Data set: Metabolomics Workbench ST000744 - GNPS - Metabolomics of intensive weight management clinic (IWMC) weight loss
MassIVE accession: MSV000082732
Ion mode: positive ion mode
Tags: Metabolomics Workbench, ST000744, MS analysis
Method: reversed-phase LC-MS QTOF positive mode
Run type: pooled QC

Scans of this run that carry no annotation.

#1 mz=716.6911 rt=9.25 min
strong (>30%): 716.6880
medium (5-30%): 59.0626
weak (<5%): 699.5080 609.2841 434.3505 385.0067 337.2440 282.2813

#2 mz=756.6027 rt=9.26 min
strong (>30%): 756.6036
medium (5-30%): 696.5873 337.2418
weak (<5%): 636.5244 551.5068 416.3044 397.2851 360.3452 355.2444 184.0736

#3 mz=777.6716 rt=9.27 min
strong (>30%): 777.6637
medium (5-30%): 59.0621
weak (<5%): 759.7220 742.7164 680.6193 678.6875 678.6600 676.6573 663.4629 641.6414 641.6049 575.5032 433.3559 372.1365 184.0717 118.9822 88.1227 88.1068

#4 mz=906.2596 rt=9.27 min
strong (>30%): 906.2582
medium (5-30%): 429.0886 355.0700 341.0179 281.0515 221.0838
weak (<5%): 903.3656 889.2283 651.1415 577.1226 503.1086 489.0557 415.0346 400.9850 369.1217 295.1024 266.9979 207.0310 147.0647

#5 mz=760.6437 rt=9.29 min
strong (>30%): 577.5156 184.0731
medium (5-30%): 487.3771 461.3611
weak (<5%): 743.6196 575.5042 185.0773

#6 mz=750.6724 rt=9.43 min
strong (>30%): 549.4872 88.1127
medium (5-30%): 563.5081 505.4263 493.4255 479.4108 477.3931 453.3941 451.3821
weak (<5%): 591.5301 577.5369 577.5075 575.5021 535.4662 522.5258 521.4523 507.4281

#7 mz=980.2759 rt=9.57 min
strong (>30%): 980.2756
medium (5-30%): 503.1066 429.0873 355.0692 281.0505
weak (<5%): 977.1492 963.2451 725.1612 415.0345 369.1196 341.0176 295.1022 266.9974 221.0835 207.0314 147.0648

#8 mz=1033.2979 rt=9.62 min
strong (>30%): 973.6984 938.5656
medium (5-30%): 1000.8181 973.6581 71.0620

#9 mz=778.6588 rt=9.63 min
strong (>30%): 743.6180 561.4888 507.4402 481.4262
medium (5-30%): 761.6450 760.7493 725.6108 603.5391 575.5049 547.4736 535.4725 533.4554 522.5229 521.4543 519.4402 505.4268 493.4239 479.4113 473.3276 221.0475
weak (<5%): 589.5092 563.5040 491.4037 491.3418 489.3298 461.2879 237.0415 193.0168

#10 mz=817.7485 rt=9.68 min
strong (>30%): 800.6841 602.5209 600.5057 574.4904 572.4738 546.4572 545.4532 544.4431 522.4599 521.4556 520.4438 519.4386 518.4282
medium (5-30%): 815.1016 782.6732 601.5197 599.5037 576.5047 573.4873 571.4705 548.4736 547.4685 543.4395 517.4247 261.2172
weak (<5%): 575.5048 550.4946 262.2239

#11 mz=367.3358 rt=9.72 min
strong (>30%): 89.1160 88.1127
medium (5-30%): 367.3365
weak (<5%): 322.3156

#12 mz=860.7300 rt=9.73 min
strong (>30%): 860.7231 551.5018
medium (5-30%): 843.7095 577.5210 549.4890
weak (<5%): 587.4665 575.5033 573.4882 547.4697 313.2693

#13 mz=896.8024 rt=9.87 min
strong (>30%): 879.7328 601.5092 600.5049 599.4954 598.4907 597.4827
medium (5-30%): 861.7175 625.5084 624.5067 603.5240 602.5174 596.4725 575.4930 574.4916 573.4861
weak (<5%): 893.8947 651.5189 623.5059 595.4705 577.5131 549.4805 548.4763 339.2858 338.2765 337.2720 263.2347 262.2250 261.2203

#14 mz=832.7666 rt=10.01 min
strong (>30%): 587.5035 573.4869 561.4871 559.4713 547.4724 535.4722
medium (5-30%): 815.7108 601.5167 589.5186 575.5024 563.4988 549.4835 537.4866 533.4566
weak (<5%): 814.8005 797.7067 577.5167 550.5565 545.4586 263.2353

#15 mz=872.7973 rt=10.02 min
strong (>30%): 855.7341 601.5092 599.4952 598.4909 577.5093 576.5055 575.4960 574.4903 573.4844
medium (5-30%): 869.9719 837.7243 603.5247 602.5214 600.5067 597.4873 572.4753 262.2243 261.2216
weak (<5%): 579.5224 578.5223 571.4716 338.2766 337.2751 314.2771 313.2732 263.2327 244.2136 243.2107

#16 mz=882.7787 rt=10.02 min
strong (>30%): 865.7235 864.8109 623.4984 563.5006 561.4869
medium (5-30%): 800.6855 625.5168 611.4999 609.4885 601.5163 599.5031 597.4877 585.4880 583.4713 577.5146 575.5031 549.4858 537.4825 535.4688 337.2739 299.2570 287.2344 269.2239
weak (<5%): 587.5049 584.5809 573.4894 339.2842 285.2206

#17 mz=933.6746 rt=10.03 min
strong (>30%): 933.6661 875.7040
medium (5-30%): 925.7236 915.8400
weak (<5%): 916.8210 916.7541 851.7214 851.6876 653.6279 648.5240 614.5292 612.4918 590.5452 588.4963 587.4987 264.2688

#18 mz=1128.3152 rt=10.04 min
strong (>30%): 1128.3143
medium (5-30%): 429.0875 355.0694
weak (<5%): 1111.2849 651.1468 577.1277 503.1053 415.0363 369.1223 341.0156 295.1026 281.0508 221.0830 207.0300

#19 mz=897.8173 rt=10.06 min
strong (>30%): 880.7455 602.5211 601.5187 600.5051 599.5018 598.4905 597.4875
medium (5-30%): 894.9033 862.7359 626.5229 625.5181 624.5064 623.5037 604.5359 576.5062 575.5032 574.4905 573.4868 550.4910 549.4870 339.2901 337.2739 261.2220
weak (<5%): 652.5397 603.5346 263.2373 262.2257 243.2107

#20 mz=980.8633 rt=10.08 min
strong (>30%): 980.8550
medium (5-30%): 102.1278
weak (<5%): 945.7818 927.8074 879.6951 601.5157 587.4987 429.0909 356.0705 100.1120 88.1125

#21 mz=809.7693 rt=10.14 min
strong (>30%): 564.5044 563.4990 550.4901 549.4843 538.4886 537.4824 536.4744 535.4708 524.4705 510.4583 509.4577
medium (5-30%): 592.5358 578.5182 577.5154 523.4690 522.4615 521.4554
weak (<5%): 807.1570 792.7086 566.5320 552.5024

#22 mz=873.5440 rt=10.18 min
strong (>30%): 856.7432 602.5187 600.5041 599.5004 578.5187 576.5032 575.4998 574.4891 573.4859
medium (5-30%): 870.9849 855.7444 838.7350 601.5180 577.5161 313.2739 263.2367 261.2213
weak (<5%): 604.5374 550.4922 339.2881 338.2783 337.2739 319.2628 314.2774 264.2408 262.2246 245.2266 239.2367

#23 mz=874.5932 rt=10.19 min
strong (>30%): 857.7467 603.5238 601.5078 600.5046 599.5020 577.5070 576.5036 575.4970 574.4894
medium (5-30%): 871.9786 856.7460 839.7386 602.5210 579.5233 578.5203 573.4862 264.2404 263.2359
weak (<5%): 605.5399 339.2854 338.2760 337.2731 314.2762 313.2732 265.2475 262.2246 261.2208 245.2254

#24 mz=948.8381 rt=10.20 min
strong (>30%): 931.7731 675.5312 651.5339 649.5171 627.5327 625.5167 601.5179 575.5026
medium (5-30%): 913.7661 677.5431 653.5437 629.5475 623.5004 603.5318 599.5007 339.2839 337.2750 313.2552
weak (<5%): 945.7707 647.5027 573.4836 295.2429 287.2362

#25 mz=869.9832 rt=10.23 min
strong (>30%): 782.5576 599.4960 589.5944 575.5157 575.4924 573.4836 573.4692 572.5960 571.4576 551.5158 549.4795 88.1110
medium (5-30%): 855.7281 852.7209 782.5362 611.4802 599.4788 589.5123 579.5236 576.4952 574.4974 549.5209 233.2000

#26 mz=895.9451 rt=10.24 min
strong (>30%): 623.5002 551.4999
medium (5-30%): 879.7692 879.7296 878.7267 830.6524 624.5108 613.5971 599.5013 580.5349 579.5426 575.5161 575.4827 550.4836 549.4795 313.2702 311.2342
weak (<5%): 574.4855

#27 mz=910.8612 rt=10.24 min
strong (>30%): 893.7589 892.8469 611.5012 589.5180
medium (5-30%): 651.5354 637.5162 630.6169 625.5165 623.4992 613.5159 612.6057 601.5194 591.5341 577.5173 563.5010 339.2886 287.2366 269.2258 262.2516
weak (<5%): 907.8747 875.7443 606.6158 587.5001 337.2745 327.2884 313.2633 264.2676 203.1780

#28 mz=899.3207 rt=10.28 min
strong (>30%): 882.7626 626.5220 625.5186 604.5370 603.5347 602.5219 601.5183 600.5068 599.5029 578.5215 577.5185 576.5078 575.5036
medium (5-30%): 899.3092 881.7579 864.7513 628.5356 627.5325 598.4912 597.4880 552.5032 551.4988 550.4897 549.4855 339.2905 313.2729 287.2362 261.2203

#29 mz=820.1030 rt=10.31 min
strong (>30%): 802.8036 575.4985 549.4780 548.4830 547.4712 523.4741 522.4778 521.4492 520.5262 369.3431
medium (5-30%): 785.6948 602.5223 574.5107 521.4782
weak (<5%): 88.1122

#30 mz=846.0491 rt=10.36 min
strong (>30%): 828.7918 601.5171 574.5011 573.4890 549.4789 547.4800
medium (5-30%): 829.7327 828.8284 617.6412 599.4924 575.5011 573.5077 549.4982 548.5669 237.2352

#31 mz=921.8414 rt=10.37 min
strong (>30%): 921.8521 616.8956 615.8909 614.8957
medium (5-30%): 617.9029 613.8904 88.1120
weak (<5%): 918.7753 879.7401 633.8542 612.8792 604.5325

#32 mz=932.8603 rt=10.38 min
strong (>30%): 932.8557
medium (5-30%): 102.1282
weak (<5%): 914.9280 914.8824 914.8514 650.6384 603.5404 601.5189 88.1134 74.0982

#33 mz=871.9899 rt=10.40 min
strong (>30%): 854.7252 601.5152 599.4968 576.5033 575.4999 551.4940
medium (5-30%): 855.7595 855.7261 854.7991 853.8564 820.6530 614.6127 601.4866 600.5419 600.5120 598.5074 598.4905 598.4659 577.5081 574.4916 573.4965 573.4738 572.4840 571.4949 550.4819 265.2647 264.2648 262.2555

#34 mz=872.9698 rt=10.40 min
strong (>30%): 855.7377 599.5001 575.4993 573.4840
medium (5-30%): 601.5165 577.5139 551.5013
weak (<5%): 837.7316 618.6172 603.5219 576.4974 313.2691

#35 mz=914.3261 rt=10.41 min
strong (>30%): 914.3253 611.8776 610.8717 609.8653
medium (5-30%): 613.8885 612.8837
weak (<5%): 911.3969 896.8693 895.8683 614.8948 608.8585

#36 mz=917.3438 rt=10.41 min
strong (>30%): 917.3420 613.8886 612.8820
medium (5-30%): 614.8931 611.8762
weak (<5%): 914.4126 610.8718

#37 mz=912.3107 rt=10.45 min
strong (>30%): 912.3154 894.8605 591.5327
medium (5-30%): 895.7776 625.5190 614.6256 613.5142 612.8876 611.8753 610.8736 609.8644 608.8602 607.8530
weak (<5%): 639.5357 627.5374 613.8974 604.5411 602.5185 601.5197 599.5017 589.5159 565.5242 339.2891 327.2869 287.2344 269.2237 264.2671 203.1799

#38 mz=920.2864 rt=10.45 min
strong (>30%): 615.8978 614.8956 613.8926
weak (<5%): 901.8848 616.8995 577.5096

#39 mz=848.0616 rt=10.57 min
strong (>30%): 830.7139 602.5450 576.5137 575.5082 575.4811 574.4936 573.4971 565.5059 551.5190 550.4984 549.4883 548.4648
medium (5-30%): 603.5543 601.5518 591.5444 591.5220 591.5015 577.5120 576.4880 575.5370 562.5226 551.4918 550.4746 549.4608 547.4802
weak (<5%): 601.5241 264.2367 219.2115

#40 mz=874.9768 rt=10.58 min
strong (>30%): 601.5175 577.5187 575.5029
medium (5-30%): 857.7560 603.5338
weak (<5%): 839.7533 576.5043 263.2370

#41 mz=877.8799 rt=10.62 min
strong (>30%): 604.5363 603.5331 578.5197 577.5167
medium (5-30%): 860.7759 606.5507 580.5364 579.5323 576.5051 575.5021
weak (<5%): 874.9993 605.5472 265.2523

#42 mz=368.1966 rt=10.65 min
strong (>30%): 89.1179 88.1124
medium (5-30%): 351.2789 350.9919 323.3103 272.2454 199.9625 189.1626 161.1307 151.1458 102.0868 90.1189
weak (<5%): 313.2873 257.2177 203.1817 187.1447 147.1132 119.0834 105.0765

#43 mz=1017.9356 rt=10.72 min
strong (>30%): 1017.9340 369.3504
medium (5-30%): 959.7990
weak (<5%): 957.7534 957.7083 935.7867 883.7733 859.7604 737.6985 649.5864 647.5784 161.1326 147.1162

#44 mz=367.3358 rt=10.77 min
strong (>30%): 89.1161 88.1129
medium (5-30%): 367.3368

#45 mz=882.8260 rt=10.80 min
strong (>30%): 882.8222
medium (5-30%): 609.5645 608.5607 607.5555 582.5464 581.5360 580.5253 579.5240
weak (<5%): 865.8149 606.5504 600.5042 583.5475 578.5201 553.5071 552.5067 551.5013

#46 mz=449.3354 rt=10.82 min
strong (>30%): 449.3408 59.0628
weak (<5%): 102.1335 102.1220

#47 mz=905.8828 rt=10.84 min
strong (>30%): 606.5530 605.5501 604.5380 603.5347
medium (5-30%): 888.8099 632.5694 631.5650 608.5686 607.5670 578.5220
weak (<5%): 902.9479 577.5195 576.5066 575.5001

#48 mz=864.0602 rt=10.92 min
strong (>30%): 590.5562 589.5520 564.5406 563.5364
medium (5-30%): 846.8010 604.5405 592.5738 578.5217 577.5135 566.5563 565.5548
weak (<5%): 603.5365 591.5784 577.5407 576.5048 575.4996 562.5221

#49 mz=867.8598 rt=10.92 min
strong (>30%): 580.5369 579.5334

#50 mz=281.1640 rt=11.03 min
strong (>30%): 151.0281 150.0263 149.0227
medium (5-30%): 281.1670 207.0925 206.0910
weak (<5%): 205.0852 123.0343 122.0319 121.0272

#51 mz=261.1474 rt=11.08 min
strong (>30%): 99.9796 98.9737
medium (5-30%): 201.0759 160.0296 142.0336 140.9767 114.0640
